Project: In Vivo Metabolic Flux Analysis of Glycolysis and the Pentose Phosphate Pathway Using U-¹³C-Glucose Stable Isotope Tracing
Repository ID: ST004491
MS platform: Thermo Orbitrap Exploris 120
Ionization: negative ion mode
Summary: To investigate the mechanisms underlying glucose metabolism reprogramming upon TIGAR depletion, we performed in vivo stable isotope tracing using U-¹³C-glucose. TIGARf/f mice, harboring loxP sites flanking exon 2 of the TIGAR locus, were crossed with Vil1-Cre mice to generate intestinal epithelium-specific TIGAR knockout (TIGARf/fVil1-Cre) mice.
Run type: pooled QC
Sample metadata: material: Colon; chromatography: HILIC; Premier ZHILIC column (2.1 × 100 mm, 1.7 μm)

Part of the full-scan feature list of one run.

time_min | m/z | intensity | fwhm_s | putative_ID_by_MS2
0.02 | 120.0315 | 5.2e5 | 2 |
0.05 | 73.0295 | 4.9e5 | 5 |
0.09 | 141.0169 | 2.9e5 | 4 |
0.15 | 73.0295 | 4.9e5 | 6 |
0.17 | 141.0169 | 2.9e5 | 4 |
0.19 | 73.0296 | 4.7e5 | 3 |
0.20 | 120.0316 | 7.8e5 | 2 |
0.22 | 85.0043 | 3.3e5 | 4 |
0.23 | 141.0169 | 2.9e5 | 4 |
0.25 | 73.0295 | 4.8e5 | 6 |
0.27 | 120.0315 | 8.0e5 | 5 |
0.27 | 93.0206 | 4.0e5 | 6 |
0.28 | 141.0169 | 3.0e5 | 6 |
0.32 | 93.0206 | 3.9e5 | 3 |
0.32 | 85.0043 | 3.3e5 | 5 |
0.33 | 134.8946 | 1.0e6 | 2 |
0.33 | 91.0220 | 4.9e5 | 2 |
0.38 | 155.0269 | 8.6e5 | 2 |
0.38 | 91.0301 | 2.9e5 | 2 |
0.38 | 90.0098 | 4.2e5 | 2 |
0.41 | 120.0316 | 8.3e5 | 5 |
0.41 | 73.0295 | 4.2e5 | 2 |
0.42 | 144.0455 | 8.8e5 | 2 | C9H6NO-
0.42 | 135.0452 | 7.3e5 | 2 |
0.43 | 121.0293 | 6.6e5 | 2 |
0.43 | 93.0206 | 3.9e5 | 6 |
0.43 | 151.0401 | 2.8e5 | 2 |
0.43 | 85.0043 | 2.8e5 | 5 |
0.44 | 138.0196 | 9.1e5 | 2 |
0.46 | 134.8946 | 9.9e5 | 3 |
0.46 | 120.0316 | 8.7e5 | 3 |
0.46 | 93.0206 | 4.2e5 | 3 |
0.46 | 136.8917 | 3.4e5 | 13 |
0.48 | 93.0094 | 5.9e5 | 2 | C4HN2O-
0.48 | 118.9926 | 4.4e5 | 2 |
0.48 | 85.0043 | 2.8e5 | 3 |
0.51 | 73.0295 | 4.4e5 | 2 |
0.52 | 157.1233 | 3.1e6 | 2 | C9H17O2-
0.54 | 134.0472 | 8.7e5 | 2 | C5H4N5-
0.55 | 112.0516 | 3.3e5 | 9 |
0.57 | 73.0295 | 4.2e5 | 3 |
0.57 | 120.0316 | 8.7e5 | 7 |
0.57 | 134.8946 | 7.9e5 | 2 |
0.57 | 93.0206 | 4.3e5 | 7 |
0.58 | 85.0043 | 3.3e5 | 2 |
0.59 | 112.9856 | 7.6e5 | 2 |
0.63 | 134.8946 | 8.0e5 | 9 |
0.63 | 73.0295 | 4.1e5 | 5 |
0.66 | 73.0295 | 4.1e5 | 1 |
0.71 | 73.0295 | 4.2e5 | 5 |
0.74 | 85.0043 | 3.5e5 | 2 |
0.76 | 73.0295 | 3.9e5 | 3 |
0.77 | 85.0043 | 3.8e5 | 4 |
0.80 | 111.0199 | 2.7e7 | 2 |
0.80 | 120.0315 | 2.0e6 | 3 |
0.80 | 112.0233 | 1.2e6 | 2 |
0.82 | 93.0207 | 1.0e6 | 2 |
0.83 | 111.0201 | 1.8e7 | 2 |
0.83 | 129.0557 | 8.2e5 | 7 |
0.83 | 93.0206 | 1.0e6 | 5 |
0.86 | 73.0295 | 3.9e5 | 3 |
0.87 | 141.0169 | 2.8e5 | 8 |
0.91 | 149.0608 | 5.6e5 | 4 |
0.92 | 85.0043 | 3.8e5 | 4 |
0.92 | 73.0295 | 3.7e5 | 7 |
0.92 | 141.0169 | 2.8e5 | 3 |
0.93 | 146.9659 | 3.3e5 | 13 |
0.94 | 73.0295 | 3.7e5 | 2 |
0.97 | 73.0296 | 3.5e5 | 2 |
0.98 | 85.0043 | 3.5e5 | 2 |
0.99 | 120.0315 | 8.6e5 | 9 |
1.01 | 141.0169 | 2.9e5 | 5 |
1.02 | 73.0294 | 3.5e5 | 3 |
1.05 | 134.8946 | 3.6e5 | 2 |
1.05 | 146.9659 | 3.1e5 | 2 |
1.07 | 85.0043 | 3.4e5 | 2 |
1.08 | 87.0087 | 5.4e5 | 3 |
1.10 | 134.8946 | 5.4e5 | 4 |
1.10 | 119.9761 | 3.1e5 | 13 |
1.11 | 134.0472 | 9.0e6 | 5 |
1.11 | 73.0295 | 3.5e5 | 6 |
1.12 | 85.0043 | 4.4e5 | 10 |
1.15 | 134.8946 | 5.2e5 | 4 |
1.19 | 82.9541 | 3.0e5 | 1 |
1.20 | 73.0294 | 3.1e5 | 3 |
1.21 | 82.9541 | 9.6e5 | 2 |
1.21 | 84.9512 | 3.3e5 | 2 |
1.21 | 146.9659 | 3.9e5 | 11 |
1.23 | 141.0169 | 3.4e5 | 16 |
1.25 | 147.0299 | 5.7e5 | 3 |
1.29 | 111.0200 | 8.6e5 | 4 |
1.29 | 110.0248 | 3.4e5 | 2 | C5H4NO2-
1.29 | 73.0295 | 2.7e5 | 2 |
1.30 | 150.0230 | 1.2e6 | 4 | C4H8NO3S-
1.31 | 126.9050 | 2.0e6 | 2 |
1.33 | 135.0312 | 3.3e7 | 4 | C5H3N4O-
1.33 | 120.0316 | 2.7e6 | 6 |
1.33 | 93.0206 | 1.3e6 | 6 |
1.33 | 92.0254 | 1.2e6 | 3 | C4H2N3-
1.33 | 136.0285 | 4.2e5 | 3 |
1.33 | 80.0016 | 3.2e5 | 5 |
1.34 | 121.0295 | 3.0e5 | 4 |
1.35 | 112.0516 | 9.1e5 | 4 |
1.35 | 146.9659 | 3.8e5 | 3 |
1.36 | 85.0043 | 5.0e5 | 9 |
1.36 | 134.8948 | 3.4e5 | 4 |
1.37 | 116.9285 | 2.2e6 | 22 |
1.37 | 89.0244 | 2.7e5 | 5 |
1.41 | 110.9758 | 2.5e6 | 3 |
1.43 | 131.0714 | 6.0e5 | 4 | C6H11O3-
1.46 | 141.0169 | 3.9e5 | 13 |
1.46 | 117.0557 | 3.8e5 | 4 |
1.55 | 146.9659 | 5.5e5 | 12 |
1.57 | 142.9986 | 6.7e5 | 4 |
1.59 | 71.0139 | 2.9e5 | 5 |
1.60 | 72.9931 | 9.5e5 | 4 |
1.60 | 141.0169 | 3.9e5 | 3 |
1.61 | 85.0043 | 4.9e5 | 4 |
1.63 | 142.9986 | 5.5e5 | 5 |
1.66 | 87.0451 | 2.7e5 | 3 |
1.68 | 85.0043 | 4.7e5 | 3 |
1.68 | 141.0169 | 4.2e5 | 8 |
1.68 | 146.9659 | 3.9e5 | 6 |
1.69 | 136.0073 | 9.1e5 | 1 | C3H6NO3S-
1.71 | 80.9652 | 9.9e5 | 2 |
1.72 | 136.0073 | 4.9e6 | 3 | C3H6NO3S-
1.72 | 134.8947 | 4.4e5 | 4 |
1.73 | 80.9651 | 1.1e6 | 3 |
1.73 | 112.0516 | 2.9e5 | 20 |
1.74 | 108.0203 | 3.0e5 | 1 |
1.75 | 85.0043 | 5.1e5 | 4 |
1.75 | 89.0244 | 3.1e5 | 12 | C3H5O3-
1.76 | 152.0234 | 3.8e5 | 3 |
1.76 | 151.0260 | 2.7e7 | 3 | C5H3N4O2-
1.76 | 116.9285 | 9.2e5 | 31 |
1.78 | 120.0316 | 2.2e6 | 7 |
1.78 | 141.0169 | 3.8e5 | 6 |
1.78 | 117.0557 | 7.1e5 | 3 |
1.78 | 71.0138 | 3.4e5 | 2 |
1.78 | 89.0244 | 3.0e5 | 2 |
1.81 | 87.0087 | 7.3e5 | 1 |
1.83 | 87.0087 | 1.5e6 | 3 |
1.86 | 85.0044 | 4.2e5 | 3 |
1.86 | 134.8946 | 2.8e5 | 2 |
1.92 | 141.0169 | 4.4e5 | 5 |
1.92 | 134.8946 | 3.2e5 | 2 |
1.92 | 89.0244 | 3.0e5 | 5 | C3H5O3-
1.95 | 141.0169 | 4.3e5 | 4 |
1.96 | 117.0557 | 3.9e5 | 3 |
1.97 | 134.8946 | 4.8e5 | 7 |
1.98 | 112.0516 | 2.8e5 | 8 |
2.00 | 103.0400 | 7.7e5 | 2 | C4H7O3-
2.04 | 146.9659 | 5.4e5 | 13 |
2.06 | 141.0169 | 4.5e5 | 5 |
2.06 | 71.0138 | 2.9e5 | 4 |
2.07 | 142.9985 | 6.8e5 | 2 | C5H3O5-
2.08 | 103.0400 | 1.9e6 | 3 | C4H7O3-
2.08 | 85.0043 | 5.8e5 | 6 |
2.09 | 89.0244 | 6.7e5 | 6 |
2.09 | 130.0872 | 4.4e7 | 2 |
2.09 | 71.0138 | 3.0e5 | 3 |
2.11 | 120.0316 | 2.8e6 | 5 |
2.11 | 93.0206 | 1.4e6 | 5 |
2.11 | 80.0016 | 3.5e5 | 3 |
2.11 | 71.0138 | 3.4e5 | 2 |
2.11 | 73.0295 | 3.2e5 | 6 |
2.11 | 135.0424 | 3.1e5 | 3 |
2.12 | 85.0043 | 5.3e5 | 3 |
2.13 | 112.0516 | 2.9e5 | 14 |
2.13 | 73.0295 | 2.8e5 | 2 |
2.19 | 146.9659 | 1.1e6 | 6 |
2.21 | 85.0043 | 5.7e5 | 3 |
2.21 | 132.0125 | 4.8e5 | 4 |
2.24 | 141.0169 | 4.7e5 | 3 |
2.27 | 89.0244 | 3.6e5 | 2 | C3H5O3-
2.28 | 134.8946 | 7.7e5 | 13 |
2.29 | 130.0873 | 1.0e7 | 3 |
2.29 | 131.0907 | 6.9e5 | 4 |
2.29 | 146.9659 | 5.9e5 | 11 |
2.30 | 89.0244 | 3.7e5 | 3 | C3H5O3-
2.32 | 93.0208 | 5.7e5 | 3 |
2.32 | 71.0138 | 3.5e5 | 2 |
2.32 | 157.0366 | 1.1e6 | 3 |
2.32 | 85.0043 | 5.5e5 | 3 |
2.32 | 114.0309 | 4.7e5 | 3 | C3H4N3O2-
2.32 | 97.0043 | 4.3e5 | 2 |
2.32 | 89.0244 | 3.6e5 | 2 | C3H5O3-
2.34 | 71.0139 | 6.7e5 | 2 |
2.37 | 141.0169 | 5.0e5 | 4 |
2.38 | 89.0244 | 3.7e5 | 2 |
2.42 | 129.0193 | 1.2e6 | 2 | C5H5O4-
2.42 | 134.8946 | 5.5e5 | 4 |
2.42 | 85.0294 | 4.7e5 | 2 |
2.42 | 89.0244 | 3.8e5 | 2 |
2.45 | 129.0193 | 2.0e6 | 2 |
2.45 | 128.0353 | 3.6e5 | 9 | C5H6NO3-
2.46 | 85.0294 | 8.4e5 | 3 |
2.47 | 79.9572 | 3.0e5 | 2 |
2.48 | 152.0022 | 3.3e7 | 3 | C3H6NO4S-
2.48 | 128.0353 | 1.5e6 | 2 | C5H6NO3-
